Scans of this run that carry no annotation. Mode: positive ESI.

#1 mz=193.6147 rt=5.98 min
m/z;Intensität
176.980;1000
95.094;212
192.088;206
191.114;201
185.028;186
191.036;163
97.984;154
181.100;152
188.973;146
83.100;137
149.010;131
156.979;124
174.970;107

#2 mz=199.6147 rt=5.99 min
m/z;Intensität
188.107;1000
167.018;765
191.180;589
149.009;388
191.950;368
109.100;329
131.001;299
197.116;297
179.096;276
151.020;258
135.121;256
136.067;251
141.126;247
137.005;242
105.077;231
141.141;221
188.156;212
125.093;169

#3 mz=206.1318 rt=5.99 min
m/z;Intensität
167.023;1000
149.012;574
200.112;310
133.977;302
185.102;271
165.103;239
153.006;231
172.967;223
176.014;218
190.046;218
168.023;216
197.197;188
199.201;183
119.003;175
130.996;145
95.078;135
194.096;129
170.013;76

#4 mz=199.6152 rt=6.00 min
m/z;Intensität
167.022;1000
188.106;656
179.098;460
149.009;458
131.005;386
121.101;358
95.088;328
189.111;308
135.117;207
103.023;201
182.934;191
96.088;152
170.098;147
190.047;142
108.089;135
159.967;134
97.070;132
99.080;132

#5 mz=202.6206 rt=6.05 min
m/z;Intensität
191.113;1000
149.014;472
171.108;334
181.114;334
130.998;320
178.951;299
167.022;294
166.930;287
109.101;263
169.056;256
171.931;237
171.024;216
112.991;208
167.070;206
187.065;197
156.048;194
145.067;192
134.014;187

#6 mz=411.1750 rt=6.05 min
m/z;Intensität
411.172;1000
393.160;359
243.166;337
287.189;208
331.223;135
349.224;134
225.156;127
189.834;120
261.183;119
241.143;111
175.163;106
269.174;102
366.168;100
301.907;97
350.218;91
369.667;91
387.909;90
313.207;88

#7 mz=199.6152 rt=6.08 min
m/z;Intensität
188.105;1000
167.020;694
130.999;676
170.103;477
149.137;303
189.106;288
169.054;249
181.103;215
107.102;210
193.985;202
175.971;194
180.943;189
95.085;184
191.008;184
191.182;184
170.953;174
100.989;155
188.005;150

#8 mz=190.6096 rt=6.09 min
m/z;Intensität
179.101;1000
149.010;820
167.022;742
131.001;371
121.099;293
188.106;281
141.130;207
97.064;184
93.071;126
185.038;107
142.130;106
169.940;103
172.965;100
135.122;95
125.988;91
97.105;86
152.954;83
188.194;78

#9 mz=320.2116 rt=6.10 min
m/z;Intensität
320.214;1000
301.167;487
283.158;362
223.051;212
213.920;166
299.899;161
303.200;158
304.235;158
285.064;157
241.932;153
196.934;148
190.899;147
253.150;137
112.028;133
266.078;131
83.083;130
243.867;130
99.116;124

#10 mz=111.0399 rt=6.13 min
m/z;Intensität
97.028;1000
88.022;733
91.023;479
100.036;442
108.045;151

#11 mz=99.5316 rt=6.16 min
m/z;Intensität
88.025;1000
96.009;602
79.019;590
97.026;566

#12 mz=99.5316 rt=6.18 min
m/z;Intensität
79.017;1000
88.024;843
97.030;659
82.020;233
80.990;169

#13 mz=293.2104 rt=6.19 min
m/z;Intensität
293.210;1000
270.910;285
193.943;256
105.077;231
175.092;197
269.297;184
81.069;167
266.951;155
277.216;145
124.124;135
119.085;81
214.916;61
157.810;47

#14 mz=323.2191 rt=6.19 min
m/z;Intensität
323.223;1000
270.748;147
240.086;125
286.235;123
321.109;116
233.068;83
278.104;81
321.228;81
294.059;80
85.108;78
277.092;76
272.887;70
307.261;67
232.962;59
305.251;58
190.784;26
251.149;19
312.035;19

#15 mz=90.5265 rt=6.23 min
m/z;Intensität
88.023;1000
79.012;357
88.007;241

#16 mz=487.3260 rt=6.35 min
m/z;Intensität
487.322;1000
223.052;75
328.661;74
112.026;69
124.125;59
423.204;59
263.917;56
340.891;54
209.194;53
292.911;53
178.105;52
443.852;49
357.998;47
267.158;46
328.220;46
485.365;46
162.065;42
163.025;42

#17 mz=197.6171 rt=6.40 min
m/z;Intensität
186.108;1000
149.015;751
185.033;651
121.101;559
193.056;515
155.138;498
102.932;485
167.029;441
123.038;432
175.972;432
131.000;380
138.955;367
169.027;367
195.132;358
97.099;345
194.911;341
98.974;266

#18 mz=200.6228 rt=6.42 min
m/z;Intensität
167.023;1000
149.011;552
131.003;454
198.119;445
95.084;216
194.909;142
172.031;115
190.038;113
174.063;102
172.113;100
192.956;97
123.116;87
157.027;74
99.085;69
127.145;68
164.892;68
180.111;66
166.969;62

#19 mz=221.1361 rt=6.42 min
m/z;Intensität
167.024;1000
149.012;668
189.114;634
198.119;628
211.205;518
131.001;508
171.102;312
188.002;210
112.988;179
109.100;137
98.975;128
189.209;114
211.926;110
188.106;104
194.918;96
95.087;88
211.183;86
118.998;83

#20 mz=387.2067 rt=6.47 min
m/z;Intensität
303.186;1000
387.201;832
285.166;528
325.231;520
368.878;369
268.165;268
321.196;262
385.375;259
341.199;240
237.152;233
334.846;192
372.140;187
385.198;187
130.051;172
240.105;166
260.919;166
332.874;165
359.202;149

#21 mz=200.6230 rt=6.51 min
m/z;Intensität
167.023;1000
198.120;626
131.003;429
149.011;390
189.115;316
188.094;152
149.957;144
185.033;114
199.118;111
190.114;107
98.975;87
95.083;80
125.986;71
190.020;68
109.104;66
128.149;66
172.026;59
100.992;57

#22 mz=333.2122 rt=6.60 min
m/z;Intensität
333.212;1000
277.100;109
249.119;81
189.049;71
311.203;71
331.219;65
321.119;54
251.080;49
252.862;36
287.195;33
238.235;30
289.683;29
221.218;29
250.870;27
289.188;26
302.918;26
165.053;25
259.094;25

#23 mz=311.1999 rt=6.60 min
m/z;Intensität
311.197;1000
251.078;96
289.192;82
189.040;70
233.071;69
267.168;55
289.693;45
207.055;43
277.096;42
292.909;38
237.224;36
184.075;35
302.903;35
223.939;33
135.112;31
225.061;31
182.971;28
252.084;28

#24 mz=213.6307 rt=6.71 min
m/z;Intensität
193.115;1000
131.001;438
167.021;415
211.130;290
107.088;173
109.099;169
97.102;142
193.143;140
202.126;133
202.199;111
187.992;107
209.946;107
151.007;97
149.014;95
108.096;91
123.116;86
100.990;85
178.171;76

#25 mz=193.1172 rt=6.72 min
m/z;Intensität
149.012;1000
193.117;743
131.001;703
167.026;500
185.032;362
111.139;343
100.989;300
168.021;227
95.082;224
174.979;195
97.100;192
175.050;192
81.067;189
82.979;184
176.989;151
109.101;138

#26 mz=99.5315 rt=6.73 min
m/z;Intensität
88.022;1000
97.029;674
79.018;313

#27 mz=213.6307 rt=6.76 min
m/z;Intensität
193.116;1000
167.024;770
149.012;663
202.120;467
211.134;334
102.946;238
111.079;179
135.122;172
123.115;146
150.131;126
161.098;122
131.002;120
109.100;118
115.109;118
133.033;118
212.059;118
97.067;114
130.981;114

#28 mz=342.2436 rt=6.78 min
m/z;Intensität
342.240;1000
317.200;402
340.247;391
311.188;383
340.395;373
230.132;340
329.197;254
223.047;222
293.180;208
149.012;183
131.001;154
109.099;118
112.027;117
219.209;110
299.186;95
224.052;94
223.143;85
239.141;82

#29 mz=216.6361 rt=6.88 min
m/z;Intensität
167.023;1000
149.012;663
131.000;358
151.104;331
205.133;269
121.107;250
215.096;230
195.067;222
97.103;220
192.957;215
197.115;205
215.076;205
206.128;200
211.022;190
131.028;186
184.115;177
213.078;168
200.080;158

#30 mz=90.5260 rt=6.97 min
m/z;Intensität
88.022;1000
79.012;299
75.919;59

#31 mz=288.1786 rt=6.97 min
m/z;Intensität
288.179;1000
277.093;176
161.062;161
233.068;156
183.080;142
251.077;104
255.234;89
256.241;76
207.051;75
285.175;64
267.160;64
247.228;62
213.186;52
275.203;47
109.100;47
241.911;45
275.706;44
269.140;43

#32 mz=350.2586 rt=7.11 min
m/z;Intensität
350.257;1000
331.218;453
223.047;359
112.027;321
231.142;251
313.274;191
121.033;174
224.054;167
313.211;147
95.088;100
311.186;97
167.026;94
192.902;71
295.197;64
149.014;63
95.112;57
81.065;53
315.145;47

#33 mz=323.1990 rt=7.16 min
m/z;Intensität
323.199;1000
277.096;220
233.072;162
174.073;117
196.089;113
321.122;102
205.092;93
251.080;93
234.074;78
161.063;77
278.093;60
189.045;55
175.082;45
311.191;43
207.052;42
99.044;38
111.084;38
292.900;37

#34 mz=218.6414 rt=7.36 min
m/z;Intensität
149.013;1000
167.027;589
207.131;433
131.005;348
153.127;303
151.150;296
121.103;187
208.136;174
185.039;164
203.904;163
217.097;157
123.129;142
112.991;134
107.096;129
198.176;119
163.138;118
97.105;116
112.121;110

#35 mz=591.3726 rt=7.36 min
m/z;Intensität
591.370;1000
295.268;85
284.263;63
283.260;50
575.200;45
298.281;41
588.421;39
177.112;38
589.435;34
588.364;33
337.343;33
340.229;31
513.182;31
215.083;30
519.579;29
544.268;29
376.270;28
567.295;28

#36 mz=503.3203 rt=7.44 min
m/z;Intensität
503.317;1000
501.374;612
307.263;480
471.337;377
430.942;349
284.271;313
500.812;291
152.055;285
420.834;285
155.178;277
237.879;265
489.379;265
367.375;257
383.288;257
267.230;249
482.810;243
501.276;221
207.054;218

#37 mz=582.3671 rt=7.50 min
m/z;Intensität
582.365;1000
283.262;195
579.364;151
309.280;101
284.273;66
310.288;63
565.425;59
579.862;56
333.071;48
177.111;43
255.236;37
392.690;34
512.751;34
102.064;33
560.122;32
291.296;31
493.197;29
514.703;29

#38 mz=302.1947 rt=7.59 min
m/z;Intensität
302.192;1000
283.264;688
183.081;542
233.070;189
182.067;162
189.045;154
85.094;149
207.058;123
143.004;109
283.182;109
179.092;91
277.099;79
284.261;78
190.096;76
197.111;75
281.145;71
234.069;66
279.095;45

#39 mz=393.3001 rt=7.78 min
m/z;Intensität
393.298;1000
368.811;92
219.125;79
226.946;73
327.229;70
273.063;68
335.190;59
134.907;17
142.000;17

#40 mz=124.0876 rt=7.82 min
m/z;Intensität
124.089;1000
124.048;110
123.094;88

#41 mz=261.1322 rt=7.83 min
m/z;Intensität
261.131;1000
167.019;103
191.107;98
238.916;78
259.136;42

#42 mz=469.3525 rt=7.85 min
m/z;Intensität
469.351;1000
405.270;148
152.058;141
453.816;119
339.285;116
436.271;93
446.850;90
336.330;88
467.842;73
446.796;41
463.787;40

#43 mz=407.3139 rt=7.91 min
m/z;Intensität
407.315;1000
366.212;278
156.979;189
365.235;164
201.170;154
386.876;150
97.103;144
213.043;140
365.205;136
385.019;118

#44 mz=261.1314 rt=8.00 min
m/z;Intensität
261.130;1000
231.058;63

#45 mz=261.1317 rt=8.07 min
m/z;Intensität
261.130;1000
203.130;76
165.162;52

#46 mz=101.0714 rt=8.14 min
m/z;Intensität
101.072;1000

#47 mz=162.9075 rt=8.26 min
m/z;Intensität
135.974;1000
144.001;925
150.975;787

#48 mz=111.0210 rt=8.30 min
m/z;Intensität
106.015;1000

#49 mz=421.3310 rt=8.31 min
m/z;Intensität
308.901;1000
376.889;930
419.269;913
404.818;722
400.842;713
304.891;635
375.157;583
397.914;513
236.062;157

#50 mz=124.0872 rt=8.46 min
m/z;Intensität
124.087;1000
99.530;38

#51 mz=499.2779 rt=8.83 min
m/z;Intensität
499.271;1000
436.856;452
462.756;320
184.889;313
238.956;275
470.830;259
497.356;245
322.867;241
226.950;235
384.120;231
438.827;224
460.795;214
320.852;197
338.869;197
448.708;194
497.406;194
430.918;163
420.828;143

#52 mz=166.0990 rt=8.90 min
m/z;Intensität
166.101;1000
125.114;222
125.090;219
124.091;84

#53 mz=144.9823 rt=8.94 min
m/z;Intensität
121.966;1000
144.979;643
103.954;289
126.071;30

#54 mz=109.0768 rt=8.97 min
m/z;Intensität
109.076;1000
99.507;147

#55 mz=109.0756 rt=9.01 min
m/z;Intensität
109.075;1000
104.924;55

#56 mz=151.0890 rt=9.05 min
m/z;Intensität
111.090;1000

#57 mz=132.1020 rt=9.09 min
m/z;Intensität
132.103;1000
100.509;230

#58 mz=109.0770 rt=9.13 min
m/z;Intensität
109.076;1000
109.058;211

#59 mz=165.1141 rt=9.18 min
m/z;Intensität
165.111;1000
124.086;683
147.096;278
124.062;256

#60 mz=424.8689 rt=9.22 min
m/z;Intensität
308.909;1000
240.925;593
155.074;457
222.898;395
90.978;388
378.869;341
302.873;322
208.895;314
309.905;306
338.872;291
244.884;283
229.042;271
343.845;260
300.881;248
360.848;225
280.925;202
361.857;202
311.894;178

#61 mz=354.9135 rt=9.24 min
m/z;Intensität
240.917;1000
222.906;985
218.948;331
200.008;323
216.921;316
326.897;305
241.914;279
279.900;271
200.927;253
338.865;212
226.944;178
280.904;164
223.145;82
304.229;78

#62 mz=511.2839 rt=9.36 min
m/z;Intensität
142.937;1000
511.280;262
382.830;150
366.814;113
158.963;101
509.326;101
470.373;98
443.368;94
365.974;82
448.826;63
509.203;60
466.898;49
330.884;48
466.842;44
466.967;36
483.041;23

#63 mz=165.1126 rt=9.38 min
m/z;Intensität
165.114;1000
164.114;369

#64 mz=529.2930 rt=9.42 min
m/z;Intensität
142.940;1000
511.291;841
512.296;321
517.843;142
294.920;124
446.848;124
460.999;112
392.874;110
308.909;104
226.951;102
462.807;93
417.237;91
486.311;91
346.775;81
480.773;81
175.142;74
529.298;71
527.363;69

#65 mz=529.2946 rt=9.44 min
m/z;Intensität
511.281;1000
142.938;787
529.287;483
512.292;423
222.982;200
162.037;182
513.436;134
160.948;129
144.943;127
379.808;120
511.453;118
226.945;112
515.246;108
90.978;99
511.551;96
393.001;94
344.816;79
322.963;75

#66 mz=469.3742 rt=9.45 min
m/z;Intensität
469.379;1000
336.988;165
423.811;163
335.036;142
359.205;131
294.930;129
426.973;129
374.995;123
330.839;106
164.872;40
219.833;38

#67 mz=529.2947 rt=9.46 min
m/z;Intensität
142.940;1000
511.281;552
226.955;202
527.277;134
512.286;121
158.968;100
240.851;90
303.043;89
143.936;75
378.891;72
158.912;66
509.025;65
185.997;64
513.280;55
365.000;54
508.746;53
406.671;38

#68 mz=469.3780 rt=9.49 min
m/z;Intensität
469.379;1000
163.061;239
287.181;232
360.857;146
285.858;142
240.917;121
422.814;105
302.873;103
424.797;103
335.175;99
299.048;93
422.783;64
341.266;47
372.100;35

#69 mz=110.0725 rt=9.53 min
m/z;Intensität
109.077;1000
110.075;889

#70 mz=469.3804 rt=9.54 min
m/z;Intensität
469.383;1000
287.180;196
461.272;143
209.040;139
222.908;130
184.890;78
422.790;69
467.354;68
344.839;67
423.856;33

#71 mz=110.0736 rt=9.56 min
m/z;Intensität
110.073;1000
109.077;605

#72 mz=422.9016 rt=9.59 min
m/z;Intensität
240.919;1000
308.904;500
280.905;380
222.908;367
288.044;272
330.893;217
284.145;184
218.930;173
218.954;171
101.056;169
184.105;169
288.129;160
358.851;156
363.028;154
376.903;103
360.853;101
354.911;70
309.913;30

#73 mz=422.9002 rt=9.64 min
m/z;Intensität
308.912;1000
240.922;485
309.905;421
222.906;409
376.900;376
372.988;332
330.876;300
216.945;250
167.035;244
354.982;232
177.109;226
262.896;226
241.925;218
204.879;212
357.131;203
218.942;200
280.903;194
360.853;194

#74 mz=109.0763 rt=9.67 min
m/z;Intensität
109.075;1000

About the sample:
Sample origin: Homo sapiens
Acquired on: maXis
Extract: ethanol-water 1:1
Material: facial skin swab
Clinical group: healthy
Method: C18 reverse phase, ESI positive, maXis
Dataset: Shiseido skin samples
